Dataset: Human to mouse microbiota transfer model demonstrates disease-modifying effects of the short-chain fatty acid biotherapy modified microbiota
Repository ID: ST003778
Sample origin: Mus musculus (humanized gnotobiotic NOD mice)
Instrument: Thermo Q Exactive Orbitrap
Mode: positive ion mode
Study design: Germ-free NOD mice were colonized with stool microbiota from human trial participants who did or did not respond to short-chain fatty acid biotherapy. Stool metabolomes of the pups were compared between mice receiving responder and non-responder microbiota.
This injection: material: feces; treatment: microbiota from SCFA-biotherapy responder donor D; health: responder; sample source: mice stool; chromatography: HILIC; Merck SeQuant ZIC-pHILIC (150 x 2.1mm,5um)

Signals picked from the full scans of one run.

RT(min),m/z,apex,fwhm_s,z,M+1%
16.89,198.1607,1.3e6,23,-,-
16.89,285.0965,1.1e6,16,-,-
16.90,146.1655,1.1e6,117,-,-
16.90,272.6588,1.1e6,29,-,-
16.92,191.1396,1.1e6,18,-,-
16.96,162.0765,3.3e6,75,-,-
16.96,437.2404,2.2e6,20,-,-
16.96,308.1279,1.5e6,13,-,-
16.96,389.1919,1.0e6,17,-,-
16.96,449.2075,1.0e6,19,-,-
16.98,364.1010,1.0e6,46,-,-
16.98,277.1039,1.0e6,16,-,-
16.99,584.1597,2.3e6,30,1,29
17.01,287.1012,1.5e6,25,1,22
17.02,227.1144,1.1e6,19,-,-
17.04,449.2403,2.0e6,27,-,-
17.04,279.1379,1.8e6,33,1,30
17.04,262.1519,1.0e6,15,-,-
17.07,302.1716,1.8e6,28,-,-
17.07,279.1557,1.8e6,26,1,16
17.07,362.1688,1.3e6,21,-,-
17.07,204.1347,9.6e5,16,-,-
17.08,395.0738,2.2e6,14,1,13
17.08,654.2460,2.0e6,27,1,35
17.08,218.1254,1.4e6,15,-,-
17.08,190.1192,1.4e6,14,-,-
17.08,675.1750,1.0e6,53,-,-
17.10,265.1301,4.2e6,21,-,-
17.10,452.2251,3.2e6,19,1,17
17.10,341.1440,2.1e6,16,-,-
17.10,347.1676,1.9e6,14,1,23
17.10,233.1508,1.1e6,16,-,-
17.10,188.1482,1.0e6,24,-,-
17.12,343.1871,1.0e6,19,-,-
17.13,263.0878,1.3e6,15,-,-
17.15,257.1502,2.2e6,33,-,-
17.16,293.1713,2.4e6,16,-,-
17.18,705.1853,2.8e6,30,1,30
17.18,350.1394,1.4e6,15,-,-
17.19,685.2594,1.8e6,33,-,-
17.21,255.1707,2.5e6,65,-,-
17.21,816.2989,1.5e6,22,-,-
17.22,335.1569,1.2e6,16,-,-
17.22,391.1838,1.1e6,17,-,-
17.25,222.1089,2.0e6,17,-,-
17.27,327.1225,1.6e6,14,-,-
17.28,352.1148,1.1e6,16,-,-
17.31,146.1543,3.8e6,23,1,10
17.31,209.1396,1.7e6,14,-,-
17.31,453.2069,1.3e6,24,-,-
17.31,387.1620,1.3e6,25,-,-
17.31,281.1863,1.0e6,46,-,-
17.33,258.0978,1.4e6,17,-,-
17.33,176.1034,1.3e6,15,-,-
17.34,344.1567,2.3e6,16,-,-
17.34,359.1681,1.2e6,16,-,-
17.39,425.2145,1.8e6,19,-,-
17.39,277.1762,1.7e6,37,1,19
17.39,846.3090,1.6e6,23,1,36
17.39,228.0509,1.1e6,13,-,-
17.42,347.1225,1.8e6,23,1,21
17.44,422.1707,3.5e6,27,-,-
17.44,198.1132,1.0e6,48,-,-
17.47,400.2080,3.5e6,15,-,-
17.48,330.0938,3.0e6,16,-,-
17.48,181.1340,1.0e6,48,-,-
17.53,383.1238,2.7e6,18,1,17
17.53,299.1724,1.5e6,25,-,-
17.53,660.2463,1.0e6,20,-,-
17.53,301.1166,1.0e6,24,1,22
17.54,366.1408,1.6e6,63,-,-
17.54,200.0560,1.1e6,22,-,-
17.56,404.2148,2.9e6,26,-,-
17.56,386.1935,9.7e5,15,-,-
17.58,160.0973,2.6e6,41,-,-
17.58,270.0726,1.2e6,15,-,-
17.62,178.1079,1.4e6,34,-,-
17.64,199.1142,1.1e6,12,2,22
17.65,430.2197,1.2e6,16,-,-
17.67,267.1571,2.3e6,22,-,-
17.68,291.1554,3.9e6,30,-,-
17.68,390.1998,1.8e6,49,1,19
17.70,243.0747,3.7e6,13,-,-
17.72,227.1009,1.6e6,16,-,-
17.72,264.1639,1.1e6,52,-,-
17.72,130.0866,1.1e6,20,-,-
17.72,331.1258,9.8e5,18,-,-
17.75,335.1571,1.4e6,22,-,-
17.75,741.2728,1.1e6,25,2,63
17.76,359.1679,1.6e6,17,-,-
17.78,235.1293,1.8e6,15,1,14
17.79,138.1029,2.8e6,33,-,-
17.82,456.2207,4.3e6,22,1,26
17.82,260.0535,4.2e6,14,1,10
17.82,228.6143,1.8e6,15,-,-
17.82,391.1829,1.3e6,22,-,-
17.82,243.0269,1.2e6,15,-,-
17.89,233.1250,1.1e6,16,-,-
17.89,262.1404,9.9e5,15,-,-
17.90,248.0769,1.5e6,16,-,-
17.92,416.2025,2.3e6,15,-,-
17.92,307.1616,2.2e6,15,1,23
17.93,269.1421,1.0e6,26,-,-
17.95,237.1603,1.8e6,31,-,-
17.97,348.1924,1.7e6,33,-,-
17.97,276.1961,1.7e6,143,-,-
17.97,295.2019,1.1e6,30,-,-
17.98,249.1448,1.4e6,14,-,-
18.01,290.1464,2.2e6,14,-,-
18.01,325.1791,1.1e6,13,-,-
18.03,148.1459,4.1e6,21,-,-
18.03,351.1764,3.6e6,24,1,23
18.03,148.1174,2.6e6,23,-,-
18.03,147.1131,1.6e6,30,-,-
18.03,310.0756,1.3e6,47,-,-
18.04,148.1529,3.2e6,8,-,-
18.04,481.2146,2.9e6,31,-,-
18.06,148.0866,1.3e6,20,-,-
18.06,264.0717,9.7e5,15,-,-
18.07,324.6793,2.0e6,35,-,-
18.07,302.1350,9.9e5,14,-,-
18.09,224.1134,5.2e6,39,-,-
18.09,149.1310,2.7e6,24,-,-
18.11,294.1816,3.9e6,29,1,22
18.11,307.1771,2.6e6,54,-,-
18.11,254.1503,2.3e6,28,-,-
18.11,191.1032,1.4e6,15,-,-
18.11,200.1288,1.2e6,15,-,-
18.11,376.1836,1.1e6,24,-,-
18.11,190.1079,1.0e6,57,-,-
18.12,148.1238,4.0e6,22,-,-
18.12,220.1549,3.7e6,30,-,-
18.12,148.1100,2.5e6,10,-,-
18.14,148.1782,9.9e5,19,-,-
18.15,148.1494,2.4e6,19,-,-
18.15,104.0708,1.2e6,106,-,-
18.17,148.1140,4.4e6,16,-,-
18.18,116.0820,4.8e6,53,-,-
18.20,148.1576,2.0e6,6,-,-
18.20,361.1397,1.7e6,17,1,29
18.23,323.1969,1.9e6,27,-,-
18.26,383.1234,1.2e6,18,-,-
18.28,148.1568,3.0e6,3,-,-
18.28,362.1668,1.7e6,20,-,-
18.31,346.1766,1.6e6,29,-,-
18.33,290.1720,2.7e6,29,-,-
18.33,425.2139,2.0e6,20,1,25
18.33,229.1552,1.2e6,26,-,-
18.45,238.1555,4.9e6,60,-,-
18.47,334.1769,1.5e6,31,1,30
18.50,188.1162,2.1e6,13,-,-
18.51,267.1568,1.6e6,22,-,-
18.51,211.1447,1.2e6,81,-,-
18.56,195.1237,9.9e5,18,-,-
18.62,330.1819,1.8e6,35,-,-
18.69,375.2127,4.4e6,50,1,21
18.75,199.1197,1.1e6,23,-,-
18.78,106.0865,3.7e6,36,-,-
18.78,118.0865,1.5e6,99,-,-
18.84,355.2231,3.7e6,33,-,-
18.84,160.1528,1.1e6,28,-,-
18.90,241.1553,2.9e6,51,-,-
18.93,320.1824,1.6e6,15,-,-
18.97,126.0916,1.4e6,29,-,-
19.00,293.1713,2.8e6,46,-,-
19.00,116.0708,2.6e6,40,-,-
19.00,143.1182,2.6e6,33,1,8
19.00,356.2268,9.7e5,31,-,-
19.01,266.1868,5.1e6,35,-,-
19.01,193.1342,1.7e6,43,1,13
19.01,137.1076,9.9e5,43,-,-
19.03,183.1134,1.4e6,32,-,-
19.04,309.1453,1.0e6,35,-,-
19.11,281.1864,1.6e6,30,1,30
19.14,251.1760,1.2e6,57,-,-
19.14,261.1814,1.1e6,23,-,-
19.15,182.1029,1.9e6,51,-,-
19.20,311.1968,9.7e5,57,-,-
19.22,234.0776,3.0e6,127,1,9
19.22,206.1523,1.7e6,24,-,-
19.25,345.2024,1.1e6,29,-,-
19.29,157.1340,2.5e6,31,-,-
19.29,270.1816,1.5e6,42,-,-
19.34,346.1764,2.8e6,43,1,26
19.34,296.1346,1.2e6,66,-,-
19.39,253.1750,1.2e6,25,-,-
19.40,452.2003,3.8e6,24,1,25
19.43,250.1655,9.7e5,31,-,-
19.45,205.1552,1.7e6,27,-,-
19.47,296.1973,1.9e6,50,-,-
19.47,178.1079,9.9e5,25,-,-
19.48,161.1289,4.5e6,31,-,-
19.48,319.1621,3.6e6,21,-,-
19.50,233.1612,2.2e6,22,-,-
19.54,270.6429,1.2e6,18,2,36
19.59,359.1945,1.2e6,20,-,-
19.62,398.2039,2.1e6,54,1,24
19.64,209.1290,3.7e6,35,1,15
19.65,228.1802,1.4e6,121,-,-
19.67,304.0492,1.6e6,12,-,-
